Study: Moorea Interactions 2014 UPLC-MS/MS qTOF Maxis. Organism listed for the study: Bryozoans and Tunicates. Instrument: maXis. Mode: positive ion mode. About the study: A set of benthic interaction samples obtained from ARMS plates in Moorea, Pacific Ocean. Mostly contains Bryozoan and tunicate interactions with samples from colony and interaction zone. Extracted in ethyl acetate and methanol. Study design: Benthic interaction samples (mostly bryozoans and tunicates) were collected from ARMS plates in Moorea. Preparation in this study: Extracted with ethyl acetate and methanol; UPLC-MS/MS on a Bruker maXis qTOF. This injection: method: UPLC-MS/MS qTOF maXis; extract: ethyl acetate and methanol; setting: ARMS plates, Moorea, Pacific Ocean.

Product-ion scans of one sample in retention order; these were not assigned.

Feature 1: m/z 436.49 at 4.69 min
436.49 / 100
356.91 / 27
264.62 / 26
285.91 / 26
196.77 / 25
249.23 / 25
310.04 / 24
306.12 / 23
169.80 / 23
388.89 / 22
436.54 / 22
210.84 / 21
368.29 / 21
284.72 / 18

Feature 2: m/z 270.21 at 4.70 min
225.26 / 100
261.23 / 53
252.23 / 47
183.31 / 47
250.56 / 46
205.27 / 44
242.25 / 42
167.32 / 41
209.28 / 41
212.29 / 40
224.25 / 39
58.06 / 38
188.28 / 37
199.61 / 36

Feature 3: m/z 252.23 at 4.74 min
234.57 / 100
173.31 / 35
222.57 / 35
207.61 / 35
132.85 / 34
188.29 / 34
212.60 / 34
180.14 / 33
160.77 / 32
162.33 / 32
230.56 / 30
172.59 / 28
177.81 / 28
183.29 / 28

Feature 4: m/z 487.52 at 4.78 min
487.52 / 100
469.53 / 19
412.61 / 15
485.47 / 6
220.73 / 5
414.61 / 5
318.73 / 5
470.53 / 4
217.15 / 4
413.61 / 4
361.50 / 4
286.09 / 4
373.44 / 4
210.81 / 4

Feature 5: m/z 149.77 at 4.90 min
132.86 / 100
47.97 / 46
54.42 / 42
127.86 / 37
116.74 / 28

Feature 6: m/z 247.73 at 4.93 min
236.72 / 100
212.58 / 82
146.80 / 45
200.62 / 44
166.80 / 41
63.16 / 40
138.82 / 39
145.78 / 38
135.86 / 38
142.86 / 36
188.83 / 34
172.74 / 34
240.49 / 34
196.59 / 32

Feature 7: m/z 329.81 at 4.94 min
329.81 / 100
106.92 / 54
309.42 / 53
194.59 / 48
255.71 / 46
244.99 / 45
218.74 / 42
283.96 / 42
196.58 / 41
258.73 / 40
272.48 / 39
269.49 / 38
146.13 / 37
244.32 / 35

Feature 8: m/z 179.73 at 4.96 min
134.73 / 100
120.24 / 60
116.75 / 54
138.74 / 43
62.49 / 40
116.28 / 40
168.71 / 35
56.39 / 33
142.77 / 31
54.66 / 27
142.59 / 16
153.70 / 16
123.33 / 15
116.87 / 12

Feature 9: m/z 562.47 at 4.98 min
562.47 / 100
183.78 / 33
424.74 / 20
319.55 / 19
385.01 / 19
283.39 / 18
548.85 / 18
436.49 / 17
468.57 / 17
253.58 / 16
468.08 / 16
356.30 / 16
404.54 / 16
240.54 / 15

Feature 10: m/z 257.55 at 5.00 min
234.57 / 100
257.87 / 65
198.61 / 56
196.61 / 41
254.55 / 40
51.26 / 39
126.90 / 38
140.35 / 38
200.61 / 38
98.89 / 36
184.03 / 35
212.12 / 35
173.65 / 34
236.57 / 33

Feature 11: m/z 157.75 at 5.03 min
133.76 / 100
106.79 / 71
142.76 / 42
124.77 / 42
107.29 / 39
124.80 / 23
134.73 / 23
52.36 / 22
52.97 / 18
84.06 / 18
133.51 / 12
93.80 / 4

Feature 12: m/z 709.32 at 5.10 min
436.49 / 100
437.50 / 33
455.48 / 29
100.91 / 24
435.47 / 24
652.68 / 24
220.70 / 23
638.22 / 23
263.72 / 22
439.14 / 21
549.06 / 20
132.87 / 20
258.61 / 20
297.22 / 19

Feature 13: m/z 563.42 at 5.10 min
183.78 / 100
103.94 / 65
560.47 / 54
560.26 / 48
467.48 / 46
429.57 / 43
367.71 / 40
364.55 / 39
374.33 / 39
424.14 / 39
59.34 / 38
274.72 / 37
563.47 / 37
563.42 / 36

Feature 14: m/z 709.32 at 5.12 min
436.49 / 100
437.49 / 27
496.56 / 13
135.88 / 12
271.21 / 12
618.39 / 12
549.10 / 11
543.90 / 11
304.09 / 11
176.83 / 10
198.74 / 10
413.18 / 10
481.04 / 9
633.70 / 9

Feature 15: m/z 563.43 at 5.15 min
183.78 / 100
295.78 / 61
184.78 / 58
422.82 / 45
406.67 / 38
560.46 / 37
331.35 / 35
401.06 / 35
103.94 / 33
545.45 / 33
330.45 / 31
370.28 / 31
292.73 / 30
384.21 / 30

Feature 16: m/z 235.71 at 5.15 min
179.78 / 100
148.74 / 71
150.19 / 54
95.92 / 52
120.84 / 52
104.79 / 49
56.98 / 48
184.67 / 48
200.63 / 46
218.74 / 46
58.45 / 45
115.60 / 45
140.79 / 45
165.89 / 43

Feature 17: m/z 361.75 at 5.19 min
299.81 / 100
255.85 / 65
211.90 / 59
361.75 / 42
269.85 / 41
256.86 / 39
352.63 / 35
308.71 / 29
104.81 / 28
224.27 / 28
329.35 / 28
126.40 / 27
145.89 / 27
339.67 / 27

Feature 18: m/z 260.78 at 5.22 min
161.82 / 100
236.56 / 76
260.78 / 76
254.55 / 58
152.71 / 51
146.83 / 50
218.74 / 49
202.80 / 47
148.83 / 42
200.61 / 42
174.80 / 41
202.59 / 41
207.58 / 41
238.53 / 41

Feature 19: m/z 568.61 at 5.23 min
295.79 / 100
487.04 / 56
327.37 / 52
100.39 / 43
252.80 / 42
383.88 / 40
506.44 / 40
64.20 / 38
254.67 / 37
337.71 / 37
339.73 / 36
278.63 / 36
368.28 / 36
378.56 / 36

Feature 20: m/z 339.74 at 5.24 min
339.74 / 100
242.55 / 15
322.70 / 15
198.71 / 14
166.77 / 14
290.43 / 13
251.53 / 13
158.67 / 12
200.62 / 11
140.85 / 11
163.75 / 11
190.44 / 11
106.91 / 10
194.49 / 10

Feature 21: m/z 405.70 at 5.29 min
299.81 / 100
343.77 / 49
405.70 / 35
300.81 / 24
189.84 / 14
131.89 / 10
344.77 / 9
305.07 / 8
269.49 / 8
298.79 / 7
312.06 / 7
274.82 / 7
145.88 / 6
242.52 / 6

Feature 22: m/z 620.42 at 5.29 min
620.42 / 100
396.22 / 23
323.79 / 16
103.94 / 15
496.01 / 14
396.69 / 13
464.45 / 13
499.52 / 13
592.51 / 13
446.12 / 13
540.39 / 13
616.39 / 13
620.22 / 13
242.69 / 12

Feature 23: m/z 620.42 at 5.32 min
620.42 / 100
593.28 / 19
486.98 / 18
173.86 / 17
455.16 / 16
292.54 / 16
312.76 / 15
524.42 / 15
407.16 / 14
523.90 / 14
534.23 / 14
396.70 / 13
553.86 / 13
207.76 / 13

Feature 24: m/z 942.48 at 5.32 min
942.47 / 100
694.56 / 58
595.40 / 52
294.72 / 48
436.10 / 45
776.06 / 45
823.74 / 44
809.53 / 43
377.63 / 40
772.45 / 40
831.41 / 40
278.83 / 33
942.54 / 31
869.15 / 28

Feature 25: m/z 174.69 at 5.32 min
174.69 / 100
134.73 / 65
156.71 / 55
138.73 / 50
141.74 / 37
116.74 / 35
124.77 / 35
152.71 / 31
144.84 / 30
59.74 / 29
170.69 / 29
64.12 / 28
142.76 / 27
110.80 / 26

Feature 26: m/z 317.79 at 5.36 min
255.85 / 100
152.71 / 69
317.78 / 68
315.81 / 68
296.44 / 56
192.72 / 52
100.61 / 48
270.86 / 46
209.17 / 44
220.60 / 44
297.83 / 44
186.86 / 43
96.55 / 40
229.68 / 40

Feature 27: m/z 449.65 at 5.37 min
299.81 / 100
214.83 / 55
310.41 / 46
165.80 / 45
255.15 / 44
259.60 / 40
341.32 / 40
338.74 / 39
449.65 / 38
187.80 / 37
282.54 / 37
157.84 / 36
158.25 / 36
312.55 / 36

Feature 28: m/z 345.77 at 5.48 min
283.84 / 100
345.77 / 33
283.11 / 23
192.02 / 23
297.42 / 22
246.70 / 21
333.36 / 20
119.62 / 19
175.20 / 19
257.86 / 19
319.91 / 19
139.64 / 18
279.48 / 18
323.30 / 18

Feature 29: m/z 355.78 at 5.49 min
355.78 / 100
48.30 / 45
352.75 / 45
353.29 / 42
148.86 / 41
311.38 / 41
248.54 / 40
59.01 / 39
280.46 / 39
298.40 / 39
353.78 / 38
216.55 / 37
295.51 / 37
212.78 / 35

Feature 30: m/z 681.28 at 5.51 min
678.37 / 100
436.49 / 84
679.38 / 66
681.30 / 54
681.26 / 53
453.44 / 44
437.49 / 36
410.63 / 31
207.68 / 30
664.30 / 27
220.71 / 27
219.28 / 26
566.40 / 26
533.24 / 26

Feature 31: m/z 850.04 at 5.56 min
436.49 / 100
437.50 / 32
438.49 / 15
666.24 / 13
694.64 / 11
749.49 / 10
665.74 / 9
161.88 / 9
437.38 / 9
435.04 / 9
616.26 / 9
134.79 / 8
342.77 / 8
429.40 / 8

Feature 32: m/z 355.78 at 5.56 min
355.78 / 100
207.26 / 54
200.24 / 44
128.78 / 42
135.90 / 41
130.88 / 40
134.56 / 40
286.46 / 38
299.91 / 37
146.80 / 34
123.74 / 34
171.75 / 31
212.58 / 31
172.79 / 31

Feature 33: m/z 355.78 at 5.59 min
355.78 / 100
337.80 / 44
287.45 / 31
206.56 / 29
241.73 / 28
220.89 / 27
237.60 / 27
284.42 / 27
94.94 / 26
180.79 / 25
275.54 / 25
118.89 / 24
200.60 / 23
262.31 / 23

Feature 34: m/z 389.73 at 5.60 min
283.84 / 100
327.81 / 87
148.79 / 61
134.89 / 43
341.89 / 42
296.40 / 41
360.79 / 41
320.36 / 37
285.85 / 34
55.30 / 34
342.54 / 33
159.88 / 32
282.43 / 32
389.73 / 32

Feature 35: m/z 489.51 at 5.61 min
486.54 / 100
428.16 / 40
412.71 / 35
307.81 / 34
487.55 / 31
431.53 / 31
89.35 / 30
211.71 / 30
473.58 / 29
251.18 / 27
289.17 / 27
473.05 / 27
285.81 / 26
430.53 / 26

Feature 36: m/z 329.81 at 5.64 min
329.81 / 100
311.82 / 40
264.99 / 39
128.78 / 38
241.51 / 35
236.58 / 34
218.74 / 33
271.99 / 33
57.41 / 32
310.81 / 31
224.53 / 31
175.23 / 30
180.67 / 30
246.47 / 30

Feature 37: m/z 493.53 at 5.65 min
183.78 / 100
103.94 / 49
416.56 / 35
417.04 / 25
431.53 / 25
380.00 / 25
51.76 / 24
329.70 / 24
434.17 / 24
490.51 / 22
258.73 / 22
184.78 / 21
266.69 / 21
368.63 / 21

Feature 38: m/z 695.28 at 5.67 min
436.50 / 100
437.49 / 91
578.41 / 78
503.01 / 71
278.71 / 65
695.28 / 65
140.85 / 63
452.44 / 63
453.43 / 62
250.16 / 61
250.48 / 61
676.97 / 61
488.02 / 59
677.31 / 59

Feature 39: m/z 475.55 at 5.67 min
416.57 / 100
273.45 / 36
276.71 / 36
417.57 / 33
465.12 / 31
103.94 / 28
170.88 / 28
385.76 / 28
132.89 / 27
150.40 / 27
49.12 / 26
441.62 / 26
69.26 / 25
375.84 / 25

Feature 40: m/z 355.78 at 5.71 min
355.79 / 100
337.80 / 62
60.11 / 41
288.44 / 39
227.22 / 37
327.37 / 37
290.67 / 35
81.09 / 35
260.64 / 35
158.29 / 34
312.43 / 34
291.84 / 33
153.87 / 33
230.56 / 32

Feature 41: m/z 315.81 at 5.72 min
315.82 / 100
269.84 / 97
297.83 / 62
105.92 / 50
205.71 / 47
101.93 / 43
198.57 / 42
170.76 / 41
268.48 / 40
196.77 / 35
188.66 / 34
167.24 / 33
155.92 / 32
276.46 / 32

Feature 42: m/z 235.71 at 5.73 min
122.84 / 100
193.64 / 91
169.75 / 88
162.80 / 86
144.32 / 85
205.63 / 83
113.78 / 79
101.33 / 77
196.61 / 77
98.82 / 76
124.89 / 74
134.86 / 74
111.79 / 73
156.92 / 70

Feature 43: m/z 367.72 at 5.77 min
367.73 / 100
267.83 / 22
102.76 / 15
196.62 / 14
269.81 / 11
331.99 / 10
324.61 / 10
271.81 / 10
355.99 / 10
250.60 / 9
98.86 / 9
220.18 / 9
296.45 / 9
258.28 / 8

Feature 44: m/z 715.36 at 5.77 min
301.82 / 100
412.60 / 17
157.28 / 15
550.37 / 14
103.94 / 14
174.86 / 14
400.62 / 14
367.73 / 13
155.26 / 13
323.77 / 12
626.72 / 12
635.81 / 12
557.89 / 12
436.50 / 11

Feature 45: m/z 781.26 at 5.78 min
367.72 / 100
368.73 / 28
437.50 / 18
556.57 / 11
436.49 / 10
465.28 / 9
280.93 / 9
149.25 / 9
277.87 / 8
319.55 / 8
257.89 / 8
384.67 / 8
781.12 / 7
646.14 / 7

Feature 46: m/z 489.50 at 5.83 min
430.53 / 100
284.79 / 28
431.53 / 23
103.94 / 20
428.17 / 17
240.69 / 16
76.67 / 14
336.30 / 14
377.21 / 14
60.99 / 14
141.37 / 14
176.25 / 14
348.30 / 13
239.82 / 13

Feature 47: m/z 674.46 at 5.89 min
519.67 / 100
436.49 / 54
520.68 / 52
501.70 / 51
283.84 / 38
55.20 / 37
108.92 / 37
521.68 / 34
533.95 / 33
607.06 / 32
413.61 / 30
478.42 / 29
512.22 / 29
342.41 / 28

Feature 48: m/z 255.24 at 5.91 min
234.57 / 100
134.87 / 37
252.55 / 37
198.60 / 35
69.64 / 29
218.74 / 27
149.53 / 27
69.81 / 26
222.68 / 26
138.31 / 25
104.90 / 25
188.72 / 25
147.31 / 24
95.84 / 23

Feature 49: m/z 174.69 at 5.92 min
174.69 / 100
124.77 / 50
156.71 / 46
138.73 / 42
152.71 / 31
116.74 / 26
133.76 / 26
82.19 / 24
97.81 / 23
123.99 / 21
88.81 / 20
120.75 / 19
168.68 / 17
126.58 / 15

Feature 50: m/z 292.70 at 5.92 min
183.77 / 100
122.32 / 56
237.60 / 47
116.87 / 45
162.69 / 44
223.52 / 44
103.94 / 42
112.81 / 41
154.70 / 41
149.81 / 39
198.58 / 39
198.80 / 37
106.77 / 36
136.71 / 36

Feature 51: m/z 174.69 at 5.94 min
138.73 / 100
142.76 / 82
174.69 / 77
79.80 / 54
124.77 / 53
75.68 / 41
140.74 / 41
120.75 / 40
140.72 / 36
90.76 / 33
158.71 / 33
144.84 / 25
116.79 / 23
171.52 / 5

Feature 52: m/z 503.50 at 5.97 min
444.52 / 100
436.49 / 56
298.77 / 47
131.89 / 46
146.75 / 44
428.60 / 38
445.53 / 37
446.51 / 37
194.69 / 33
104.95 / 33
331.08 / 33
427.48 / 32
106.38 / 31
183.78 / 31

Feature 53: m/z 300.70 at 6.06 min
138.31 / 100
124.99 / 59
234.65 / 59
204.69 / 53
260.65 / 53
112.81 / 51
176.70 / 47
97.90 / 46
137.44 / 46
188.69 / 45
111.95 / 43
239.85 / 43
298.45 / 43
183.78 / 42

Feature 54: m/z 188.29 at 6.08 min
164.82 / 100
146.84 / 81
155.83 / 78
120.86 / 50
182.80 / 48
137.85 / 47
89.80 / 45
167.81 / 43
147.83 / 39
158.72 / 39
128.75 / 35
165.32 / 35
47.73 / 34
156.84 / 33

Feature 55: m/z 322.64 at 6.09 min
322.64 / 100
208.78 / 62
275.23 / 46
132.90 / 42
284.71 / 40
250.15 / 39
282.19 / 39
157.29 / 38
193.78 / 38
138.31 / 36
208.56 / 36
276.21 / 35
215.70 / 34
260.70 / 34

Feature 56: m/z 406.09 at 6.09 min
267.22 / 100
276.71 / 64
157.29 / 58
276.21 / 53
292.62 / 51
352.60 / 50
334.62 / 48
316.64 / 43
335.09 / 43
94.75 / 38
242.66 / 38
148.29 / 36
265.08 / 35
183.78 / 35

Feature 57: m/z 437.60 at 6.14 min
181.76 / 100
265.86 / 85
434.58 / 56
220.72 / 47
366.29 / 46
123.83 / 42
216.91 / 39
240.25 / 38
108.82 / 37
437.49 / 37
59.75 / 35
179.19 / 35
197.74 / 35
302.61 / 35

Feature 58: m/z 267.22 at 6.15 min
138.31 / 100
157.29 / 53
112.81 / 48
120.91 / 47
111.34 / 44
183.79 / 44
155.80 / 43
157.79 / 43
195.71 / 42
136.71 / 41
255.69 / 39
129.32 / 37
182.68 / 37
200.76 / 37

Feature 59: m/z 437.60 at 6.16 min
265.86 / 100
437.50 / 62
181.77 / 48
283.84 / 46
142.81 / 34
141.81 / 33
434.49 / 33
280.40 / 33
146.55 / 31
136.72 / 30
146.80 / 30
434.63 / 30
125.83 / 28
363.67 / 28

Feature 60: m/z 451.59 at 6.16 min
195.76 / 100
312.77 / 60
313.77 / 38
334.65 / 31
120.88 / 28
366.52 / 26
348.65 / 26
449.57 / 25
116.61 / 25
108.84 / 25
103.94 / 23
139.83 / 23
108.93 / 23
121.85 / 23
